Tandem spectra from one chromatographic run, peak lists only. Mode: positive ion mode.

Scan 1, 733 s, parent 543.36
- [329.1159,11]
- [415.1838,16]
- [425.3544,11]
- [453.4355,11]
- [467.0463,45]
- [480.7716,10]
- [481.4086,18]
- [483.3465,20]
- [484.5405,13]
- [499.3412,40]
- [505.2994,15]
- [507.4080,28]
- [510.7662,12]
- [511.3670,93]
- [512.4999,15]
- [525.3447,100]
- [526.4641,15]
- [534.2178,10]

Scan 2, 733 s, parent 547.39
- [333.1854,5]
- [335.2418,6]
- [419.3791,18]
- [443.3769,8]
- [445.5313,8]
- [459.2563,8]
- [471.1197,18]
- [473.3988,8]
- [485.3415,10]
- [487.4884,17]
- [488.9175,70]
- [502.9931,100]
- [504.2358,14]
- [511.2576,13]
- [515.3113,89]
- [516.4062,17]
- [529.3074,52]
- [530.5246,15]

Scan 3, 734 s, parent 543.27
- [415.3173,18]
- [439.3472,12]
- [467.0678,41]
- [467.9559,13]
- [469.3660,24]
- [481.2587,19]
- [483.3717,29]
- [484.9250,23]
- [499.2698,62]
- [505.2874,12]
- [507.3005,25]
- [511.2013,100]
- [512.3018,15]
- [513.4686,16]
- [524.3300,17]
- [525.3459,88]
- [527.5472,11]
- [528.9189,9]

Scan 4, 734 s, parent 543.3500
- [331.1166,9]
- [415.2830,26]
- [467.0423,51]
- [469.2198,12]
- [479.3106,9]
- [481.2230,16]
- [483.2857,18]
- [484.4048,13]
- [498.1883,13]
- [499.5388,29]
- [507.2962,24]
- [511.2426,100]
- [512.2863,16]
- [513.3438,12]
- [514.7336,7]
- [515.4378,7]
- [525.3329,69]
- [526.5466,19]

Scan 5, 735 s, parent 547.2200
- [419.2336,23]
- [459.2115,10]
- [471.0782,12]
- [485.4138,8]
- [487.3363,17]
- [488.9146,73]
- [502.3216,12]
- [503.0814,100]
- [504.5323,7]
- [509.3251,7]
- [511.1158,8]
- [514.4689,21]
- [515.3790,73]
- [516.4418,14]
- [528.6371,17]
- [529.4341,43]
- [530.4044,9]
- [537.8344,9]

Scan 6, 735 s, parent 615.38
- [403.2573,13]
- [437.2402,13]
- [487.2481,50]
- [509.5099,13]
- [525.1801,13]
- [527.3355,13]
- [539.1617,38]
- [553.3395,17]
- [555.3282,32]
- [556.3635,15]
- [557.2889,24]
- [570.7515,17]
- [571.4079,48]
- [579.4553,19]
- [583.3779,100]
- [584.4887,19]
- [597.3389,66]
- [599.1210,12]

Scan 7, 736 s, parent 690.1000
- [413.4678,17]
- [556.8537,15]
- [561.3326,18]
- [599.3979,21]
- [601.9008,20]
- [613.3618,32]
- [615.3951,36]
- [628.4756,16]
- [629.4678,18]
- [645.5475,29]
- [646.3421,18]
- [651.4412,17]
- [657.2836,100]
- [658.4393,77]
- [659.4468,16]
- [671.3287,45]
- [672.2999,26]
- [673.6147,22]

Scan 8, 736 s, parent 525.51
- [311.3707,12]
- [397.4018,20]
- [437.1947,9]
- [449.3640,24]
- [451.3576,23]
- [452.2988,10]
- [463.3624,12]
- [464.8688,17]
- [465.5365,16]
- [466.3776,9]
- [481.2771,44]
- [482.3454,13]
- [487.3231,9]
- [493.2234,100]
- [494.2427,30]
- [507.3189,68]
- [508.4274,22]
- [509.5197,9]

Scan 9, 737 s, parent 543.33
- [294.9933,9]
- [301.3517,10]
- [331.2328,11]
- [415.4318,12]
- [455.1526,15]
- [457.5034,8]
- [467.1951,32]
- [480.7312,12]
- [483.3937,22]
- [484.5402,10]
- [485.3293,9]
- [499.1883,43]
- [507.4835,16]
- [511.2934,100]
- [525.3038,55]
- [526.2431,10]
- [527.2635,10]
- [532.2440,8]

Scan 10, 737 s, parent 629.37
- [413.2990,21]
- [501.2629,24]
- [524.5751,10]
- [541.1777,19]
- [553.1282,29]
- [555.5472,20]
- [567.6154,14]
- [569.3507,22]
- [570.7966,23]
- [583.5748,11]
- [584.8298,35]
- [585.4803,44]
- [591.2297,11]
- [593.4469,24]
- [597.3575,100]
- [610.7141,24]
- [611.4764,51]
- [612.7942,12]

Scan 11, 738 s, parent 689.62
- [519.1914,15]
- [561.3806,19]
- [583.3474,19]
- [613.2455,54]
- [625.3299,19]
- [627.2658,15]
- [629.4849,16]
- [630.7657,17]
- [645.0912,61]
- [651.4742,31]
- [657.4488,100]
- [658.4987,30]
- [671.4810,52]
- [672.6147,25]
- [673.4149,30]
- [679.1005,15]
- [680.2129,19]
- [680.9498,19]

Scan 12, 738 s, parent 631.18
- [359.3433,15]
- [414.4365,15]
- [419.4534,27]
- [503.4211,23]
- [542.3042,15]
- [555.1371,35]
- [557.5294,26]
- [569.5507,29]
- [571.5367,17]
- [572.6073,19]
- [587.1488,100]
- [594.9406,15]
- [595.5682,20]
- [598.3373,42]
- [599.3232,92]
- [612.5335,28]
- [613.3989,45]
- [621.9975,26]

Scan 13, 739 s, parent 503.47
- [281.0940,16]
- [291.1431,11]
- [371.1839,9]
- [375.1889,13]
- [387.2333,10]
- [415.1984,20]
- [427.1176,21]
- [429.3788,15]
- [441.2189,15]
- [443.3188,26]
- [444.4424,11]
- [445.2146,11]
- [459.3372,37]
- [467.3647,17]
- [471.2798,100]
- [472.3620,36]
- [485.3356,77]
- [486.3539,21]

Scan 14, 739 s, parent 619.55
- [405.2974,15]
- [491.2927,19]
- [499.5235,20]
- [543.0774,23]
- [545.3726,13]
- [554.9188,12]
- [557.4979,22]
- [559.4009,11]
- [561.2850,11]
- [575.2205,64]
- [576.2346,10]
- [581.3030,13]
- [583.3115,20]
- [587.3150,100]
- [588.4407,39]
- [591.3834,13]
- [601.2995,65]
- [602.2672,29]

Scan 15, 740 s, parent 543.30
- [235.0118,8]
- [415.2604,27]
- [423.2957,14]
- [441.4015,9]
- [455.3472,10]
- [467.1707,41]
- [481.2743,11]
- [483.3701,22]
- [485.2314,9]
- [499.2844,63]
- [500.2996,9]
- [507.3182,29]
- [511.2507,100]
- [513.5376,8]
- [525.3260,64]
- [526.4684,14]
- [529.6011,12]
- [534.2198,10]

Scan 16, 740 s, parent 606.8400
- [479.2664,26]
- [489.3526,11]
- [521.3227,12]
- [530.4250,14]
- [531.3629,11]
- [547.4639,16]
- [549.1423,21]
- [562.4354,33]
- [563.4017,48]
- [568.3325,16]
- [571.3950,19]
- [573.7015,13]
- [574.4272,59]
- [575.2820,100]
- [588.3817,43]
- [589.3057,66]
- [590.5287,13]
- [591.4241,12]

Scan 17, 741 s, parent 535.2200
- [322.9575,16]
- [407.2373,21]
- [419.2615,10]
- [445.3566,14]
- [459.4364,21]
- [461.3509,15]
- [473.3999,24]
- [475.2704,21]
- [490.3401,12]
- [491.0941,58]
- [499.2964,16]
- [502.4415,24]
- [503.2846,100]
- [505.3600,12]
- [516.5416,31]
- [517.3300,50]
- [518.6758,18]
- [519.5388,9]

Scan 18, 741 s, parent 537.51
- [281.1194,18]
- [282.1742,16]
- [325.2616,9]
- [359.4008,9]
- [377.2300,8]
- [409.2362,13]
- [461.3791,20]
- [463.4628,18]
- [475.1796,14]
- [477.3548,20]
- [478.7946,17]
- [493.3320,40]
- [494.3744,14]
- [504.1701,25]
- [505.3134,100]
- [506.3259,27]
- [519.3079,61]
- [520.1619,64]

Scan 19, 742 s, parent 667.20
- [423.3009,19]
- [453.3693,15]
- [477.2485,22]
- [565.4800,14]
- [590.5875,16]
- [591.3630,34]
- [605.4877,16]
- [606.5806,15]
- [607.5523,16]
- [609.1547,34]
- [622.6053,37]
- [623.4699,28]
- [628.5319,18]
- [634.4257,49]
- [635.4471,100]
- [648.3642,43]
- [649.4017,60]
- [650.5903,23]

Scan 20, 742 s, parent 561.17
- [349.2680,12]
- [432.6681,13]
- [433.3727,19]
- [441.3995,15]
- [457.1396,15]
- [485.2043,26]
- [487.4053,15]
- [499.4933,19]
- [501.3940,15]
- [503.2687,13]
- [517.2308,60]
- [523.0801,22]
- [525.3779,32]
- [528.3373,28]
- [529.2786,100]
- [542.3309,28]
- [543.4246,71]
- [545.5147,13]

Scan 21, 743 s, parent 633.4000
- [419.3444,13]
- [505.4178,27]
- [545.3843,20]
- [556.6597,24]
- [557.4022,21]
- [558.3611,16]
- [560.8052,10]
- [571.2117,27]
- [573.3381,22]
- [574.8442,20]
- [589.0787,51]
- [595.4407,14]
- [597.3915,24]
- [601.4393,100]
- [602.4691,32]
- [605.2984,11]
- [615.4067,90]
- [616.4470,20]

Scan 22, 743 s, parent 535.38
- [323.3211,15]
- [405.1109,11]
- [407.3511,23]
- [431.1637,13]
- [447.2632,10]
- [459.2160,40]
- [461.4509,14]
- [473.4974,11]
- [475.1591,32]
- [475.8604,11]
- [476.8980,9]
- [491.1764,43]
- [492.2350,11]
- [503.2988,100]
- [504.4412,25]
- [505.5376,11]
- [517.2575,55]
- [518.3703,16]

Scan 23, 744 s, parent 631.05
- [413.1874,19]
- [419.3409,18]
- [499.3695,17]
- [502.4441,38]
- [503.4271,26]
- [545.2089,21]
- [555.3644,22]
- [569.4128,22]
- [570.6423,22]
- [586.4833,53]
- [587.3300,44]
- [592.2295,25]
- [593.2650,24]
- [595.2089,37]
- [598.3483,57]
- [599.3756,93]
- [612.4225,24]
- [613.3559,100]

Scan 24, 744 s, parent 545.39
- [413.2328,8]
- [417.3384,16]
- [446.4715,7]
- [463.2729,7]
- [469.0475,29]
- [471.4414,12]
- [483.3232,14]
- [485.4948,16]
- [486.8735,57]
- [500.4228,8]
- [501.0452,100]
- [509.1902,18]
- [513.2422,74]
- [514.2853,10]
- [515.3686,12]
- [527.2324,56]
- [528.3069,11]
- [529.7568,7]

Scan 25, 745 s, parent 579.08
- [365.2313,16]
- [491.4206,11]
- [503.2065,10]
- [505.3483,14]
- [517.4028,26]
- [519.3531,26]
- [520.9913,16]
- [534.5691,27]
- [535.4256,33]
- [540.9598,14]
- [543.4453,16]
- [546.5027,46]
- [547.3832,100]
- [548.5604,28]
- [549.3757,12]
- [560.4142,39]
- [561.3898,49]
- [562.3263,12]

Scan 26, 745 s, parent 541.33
- [327.3826,17]
- [413.2360,38]
- [465.1770,33]
- [467.4484,16]
- [479.3210,20]
- [481.2751,34]
- [483.2078,18]
- [497.4233,48]
- [503.0002,15]
- [504.1879,28]
- [505.2241,26]
- [508.7119,22]
- [509.3610,98]
- [510.1187,16]
- [523.3336,100]
- [524.3511,13]
- [525.2184,22]
- [532.4427,18]

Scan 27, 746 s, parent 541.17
- [413.3033,29]
- [465.3267,12]
- [479.3079,19]
- [480.4160,11]
- [481.3895,13]
- [483.2363,15]
- [496.6949,35]
- [497.3206,44]
- [502.9291,13]
- [505.2516,31]
- [508.4106,58]
- [509.3151,100]
- [510.2545,12]
- [511.2495,11]
- [522.3940,41]
- [523.3260,76]
- [524.2668,13]
- [531.9479,16]

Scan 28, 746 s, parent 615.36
- [401.2033,16]
- [487.2424,28]
- [520.3695,13]
- [527.5496,16]
- [531.3840,12]
- [539.2862,17]
- [540.5855,15]
- [553.3926,13]
- [555.3795,23]
- [557.2703,11]
- [571.1606,57]
- [572.2463,14]
- [576.8495,19]
- [579.5616,28]
- [583.2849,100]
- [584.4649,16]
- [597.4351,73]
- [598.3339,13]

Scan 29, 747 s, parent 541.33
- [413.3044,26]
- [439.3730,10]
- [453.3376,19]
- [465.2789,21]
- [467.2748,31]
- [473.5760,11]
- [479.3517,15]
- [480.3878,12]
- [481.4546,17]
- [482.8348,21]
- [491.3734,15]
- [497.2366,67]
- [503.0684,12]
- [505.2507,20]
- [509.3738,100]
- [510.3157,14]
- [523.2686,88]
- [524.3773,24]

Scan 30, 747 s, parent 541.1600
- [319.2482,10]
- [321.1793,12]
- [381.0976,14]
- [395.3978,14]
- [449.0344,10]
- [453.3054,14]
- [465.1310,26]
- [479.2822,19]
- [481.2696,23]
- [482.3864,15]
- [491.4667,12]
- [496.5956,26]
- [497.4124,64]
- [505.3918,34]
- [508.3039,47]
- [509.4421,100]
- [522.4214,46]
- [523.3988,86]

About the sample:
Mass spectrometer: LTQ XL
Method: LTQ XL
Run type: blank
Title: SIO Pierwater Marine DOM extract by PPL Resin
Tags: Marine DOM
